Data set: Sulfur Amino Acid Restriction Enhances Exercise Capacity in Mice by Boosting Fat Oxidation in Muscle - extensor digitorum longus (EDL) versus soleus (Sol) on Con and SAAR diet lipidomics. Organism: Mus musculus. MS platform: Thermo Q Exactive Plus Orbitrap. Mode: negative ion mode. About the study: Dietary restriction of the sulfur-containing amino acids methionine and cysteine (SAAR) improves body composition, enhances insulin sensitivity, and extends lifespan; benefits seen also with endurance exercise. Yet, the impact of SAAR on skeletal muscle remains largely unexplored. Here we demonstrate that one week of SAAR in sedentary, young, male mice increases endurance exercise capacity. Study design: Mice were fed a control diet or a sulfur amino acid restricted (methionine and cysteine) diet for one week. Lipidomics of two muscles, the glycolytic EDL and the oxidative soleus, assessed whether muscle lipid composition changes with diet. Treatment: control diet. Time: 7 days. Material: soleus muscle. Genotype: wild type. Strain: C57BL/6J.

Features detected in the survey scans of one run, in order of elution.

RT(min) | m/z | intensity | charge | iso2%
15.46 | 282.280 | 1.6e5 | - | -
15.48 | 826.558 | 5.4e5 | 1 | -
15.48 | 624.062 | 5.0e5 | - | -
15.48 | 559.474 | 4.2e5 | 1 | -
15.48 | 653.527 | 3.8e5 | 1 | 47
15.48 | 763.717 | 3.6e5 | 1 | -
15.48 | 747.519 | 3.5e5 | - | -
15.48 | 668.548 | 3.0e5 | - | -
15.48 | 654.569 | 2.8e5 | - | -
15.48 | 887.686 | 2.7e5 | 1 | -
15.48 | 876.713 | 2.4e5 | - | -
15.48 | 986.771 | 2.2e5 | - | -
15.48 | 650.552 | 2.0e5 | - | -
15.48 | 285.271 | 1.4e5 | - | -
15.48 | 682.565 | 1.4e5 | - | -
15.51 | 610.542 | 1.2e6 | 1 | -
15.51 | 932.317 | 9.6e5 | 1 | -
15.51 | 529.426 | 9.3e5 | 1 | -
15.51 | 820.776 | 2.9e5 | 1 | -
15.51 | 848.593 | 2.4e5 | - | -
15.51 | 705.553 | 1.9e5 | 1 | -
15.51 | 890.731 | 1.8e5 | - | -
15.53 | 714.545 | 1.1e6 | 1 | 14
15.53 | 804.615 | 3.9e5 | 1 | -
15.53 | 954.642 | 2.8e5 | 1 | -
15.53 | 848.811 | 2.6e5 | 1 | -
15.53 | 799.566 | 1.9e5 | - | -
15.53 | 647.575 | 1.4e5 | - | -
15.55 | 876.574 | 8.5e5 | 1 | 13
15.55 | 599.490 | 7.4e5 | - | -
15.55 | 517.405 | 7.2e5 | 1 | -
15.55 | 567.282 | 4.8e5 | - | -
15.55 | 637.505 | 3.8e5 | 1 | -
15.55 | 909.641 | 2.4e5 | - | -
15.55 | 839.559 | 2.0e5 | - | -
15.55 | 523.474 | 1.8e5 | - | -
15.55 | 521.494 | 1.6e5 | - | -
15.55 | 940.565 | 1.4e5 | - | -
15.58 | 858.563 | 1.3e6 | - | -
15.58 | 719.531 | 8.9e5 | 1 | -
15.58 | 699.521 | 7.6e5 | - | -
15.58 | 627.304 | 6.5e5 | 1 | -
15.58 | 661.506 | 2.7e5 | - | -
15.60 | 806.628 | 1.3e6 | 1 | 13
15.60 | 709.565 | 1.6e5 | - | -
15.62 | 481.427 | 8.7e5 | 1 | -
15.62 | 701.615 | 6.3e5 | 1 | -
15.62 | 748.387 | 5.7e5 | - | -
15.62 | 263.950 | 4.5e5 | - | -
15.62 | 608.563 | 2.7e5 | - | -
15.62 | 939.679 | 1.7e5 | - | -
15.62 | 265.947 | 1.7e5 | - | -
15.65 | 695.484 | 1.4e6 | 1 | 34
15.65 | 922.652 | 1.3e6 | 1 | 15
15.65 | 866.673 | 1.1e6 | 1 | 21
15.65 | 979.701 | 1.1e6 | 1 | 65
15.65 | 377.086 | 1.0e6 | - | -
15.65 | 869.646 | 6.6e5 | - | -
15.65 | 864.578 | 5.9e5 | 1 | -
15.65 | 721.508 | 5.9e5 | - | -
15.65 | 309.102 | 4.2e5 | - | -
15.65 | 852.575 | 4.0e5 | 1 | -
15.65 | 694.487 | 2.9e5 | - | -
15.65 | 987.747 | 2.9e5 | 1 | -
15.65 | 997.763 | 2.8e5 | - | -
15.65 | 995.789 | 2.6e5 | - | -
15.65 | 698.549 | 2.1e5 | - | -
15.65 | 990.724 | 2.1e5 | - | -
15.65 | 686.570 | 2.0e5 | - | -
15.65 | 763.269 | 1.8e5 | - | -
15.65 | 747.721 | 1.7e5 | - | -
15.67 | 702.580 | 1.2e6 | 1 | -
15.67 | 764.561 | 9.9e5 | 1 | 24
15.67 | 836.639 | 9.4e5 | 1 | 41
15.67 | 900.573 | 8.2e5 | 1 | -
15.67 | 955.701 | 7.6e5 | 1 | 62
15.67 | 411.158 | 7.4e5 | - | -
15.67 | 671.491 | 7.2e5 | - | -
15.67 | 834.527 | 5.8e5 | 1 | -
15.67 | 863.657 | 5.2e5 | 1 | -
15.67 | 774.637 | 5.1e5 | 1 | -
15.67 | 877.703 | 5.1e5 | - | -
15.67 | 899.658 | 4.7e5 | - | -
15.67 | 215.093 | 4.4e5 | - | -
15.67 | 979.746 | 4.4e5 | 1 | -
15.67 | 571.498 | 4.2e5 | - | -
15.67 | 644.472 | 3.9e5 | - | -
15.67 | 963.706 | 3.8e5 | 1 | 52
15.67 | 733.565 | 3.8e5 | 1 | -
15.67 | 717.573 | 3.7e5 | - | -
15.67 | 491.484 | 3.5e5 | - | -
15.67 | 663.630 | 3.4e5 | - | -
15.67 | 872.548 | 3.4e5 | 1 | -
15.67 | 231.088 | 3.3e5 | - | -
15.67 | 782.570 | 3.1e5 | - | -
15.67 | 749.704 | 3.1e5 | 1 | -
15.67 | 294.179 | 3.0e5 | - | -
15.67 | 279.164 | 3.0e5 | - | -
15.67 | 463.284 | 3.0e5 | - | -
15.67 | 227.093 | 2.9e5 | - | -
15.67 | 732.558 | 2.8e5 | - | -
15.67 | 861.683 | 2.6e5 | - | -
15.67 | 271.119 | 2.3e5 | - | -
15.67 | 816.574 | 2.3e5 | - | -
15.67 | 671.586 | 2.0e5 | - | -
15.67 | 301.130 | 2.0e5 | - | -
15.67 | 696.615 | 1.9e5 | - | -
15.67 | 659.551 | 1.9e5 | - | -
15.67 | 273.098 | 1.9e5 | - | -
15.67 | 285.134 | 1.8e5 | - | -
15.67 | 731.612 | 1.7e5 | - | -
15.67 | 321.211 | 1.7e5 | - | -
15.67 | 301.202 | 1.6e5 | - | -
15.67 | 299.114 | 1.6e5 | - | -
15.67 | 777.733 | 1.5e5 | - | -
15.67 | 345.156 | 1.5e5 | - | -
15.67 | 255.088 | 1.4e5 | - | -
15.69 | 699.618 | 1.4e6 | 1 | -
15.69 | 691.556 | 9.8e5 | 1 | 35
15.69 | 499.308 | 9.5e5 | 1 | -
15.69 | 832.643 | 8.5e5 | 1 | -
15.69 | 982.721 | 7.5e5 | 1 | 35
15.69 | 341.109 | 7.2e5 | - | -
15.69 | 309.175 | 6.7e5 | - | -
15.69 | 615.443 | 5.9e5 | 1 | -
15.69 | 744.591 | 4.9e5 | - | -
15.69 | 285.207 | 4.5e5 | - | -
15.69 | 245.103 | 4.5e5 | - | -
15.69 | 353.200 | 4.2e5 | - | -
15.69 | 337.237 | 4.1e5 | - | -
15.69 | 333.156 | 4.0e5 | - | -
15.69 | 229.145 | 3.9e5 | - | -
15.69 | 249.150 | 3.7e5 | - | -
15.69 | 201.113 | 3.7e5 | - | -
15.69 | 740.561 | 3.6e5 | - | -
15.69 | 668.518 | 3.5e5 | - | -
15.69 | 215.129 | 3.5e5 | - | -
15.69 | 728.533 | 3.3e5 | - | -
15.69 | 259.119 | 3.3e5 | - | -
15.69 | 229.108 | 3.2e5 | - | -
15.69 | 629.484 | 3.1e5 | - | -
15.69 | 830.629 | 3.0e5 | - | -
15.69 | 243.124 | 3.0e5 | - | -
15.69 | 677.681 | 2.8e5 | - | -
15.69 | 397.226 | 2.8e5 | - | -
15.69 | 202.903 | 2.7e5 | - | -
15.69 | 691.662 | 2.6e5 | - | -
15.69 | 299.187 | 2.6e5 | - | -
15.69 | 313.239 | 2.5e5 | - | -
15.69 | 789.735 | 2.5e5 | - | -
15.69 | 201.077 | 2.4e5 | - | -
15.69 | 973.811 | 2.4e5 | - | -
15.69 | 287.114 | 2.4e5 | - | -
15.69 | 693.678 | 2.4e5 | - | -
15.69 | 281.176 | 2.3e5 | - | -
15.69 | 431.229 | 2.3e5 | - | -
15.69 | 677.646 | 2.2e5 | - | -
15.69 | 983.876 | 2.2e5 | - | -
15.69 | 257.103 | 2.2e5 | - | -
15.69 | 257.176 | 2.1e5 | - | -
15.69 | 882.661 | 2.1e5 | - | -
15.69 | 201.904 | 2.1e5 | - | -
15.69 | 217.108 | 2.1e5 | - | -
15.69 | 910.654 | 2.0e5 | - | -
15.69 | 317.161 | 1.9e5 | - | -
15.69 | 283.192 | 1.9e5 | - | -
15.69 | 213.077 | 1.9e5 | - | -
15.69 | 828.655 | 1.9e5 | - | -
15.69 | 962.695 | 1.7e5 | - | -
15.69 | 543.442 | 1.7e5 | - | -
15.69 | 211.098 | 1.7e5 | - | -
15.69 | 243.087 | 1.7e5 | - | -
15.69 | 223.134 | 1.5e5 | - | -
15.69 | 213.113 | 1.5e5 | - | -
15.72 | 771.632 | 1.0e6 | - | -
15.72 | 831.664 | 8.7e5 | - | -
15.72 | 650.573 | 8.2e5 | 1 | -
15.72 | 653.549 | 7.7e5 | 1 | -
15.72 | 745.609 | 7.7e5 | - | -
15.72 | 242.176 | 7.3e5 | - | -
15.72 | 725.560 | 5.0e5 | - | -
15.72 | 626.530 | 4.8e5 | - | -
15.72 | 886.699 | 4.4e5 | 1 | -
15.72 | 790.632 | 4.0e5 | 1 | -
15.72 | 784.547 | 3.9e5 | - | -
15.72 | 243.160 | 3.6e5 | - | -
15.72 | 315.182 | 3.3e5 | - | -
15.72 | 273.135 | 3.3e5 | - | -
15.72 | 903.633 | 3.2e5 | - | -
15.72 | 257.140 | 2.9e5 | - | -
15.72 | 955.844 | 2.7e5 | - | -
15.72 | 329.161 | 2.7e5 | - | -
15.72 | 241.108 | 2.6e5 | - | -
15.72 | 315.145 | 2.5e5 | - | -
15.72 | 271.155 | 2.3e5 | - | -
15.72 | 373.187 | 2.1e5 | - | -
15.72 | 241.145 | 1.8e5 | - | -
15.72 | 283.119 | 1.8e5 | - | -
15.72 | 551.541 | 1.7e5 | - | -
15.72 | 736.213 | 1.7e5 | - | -
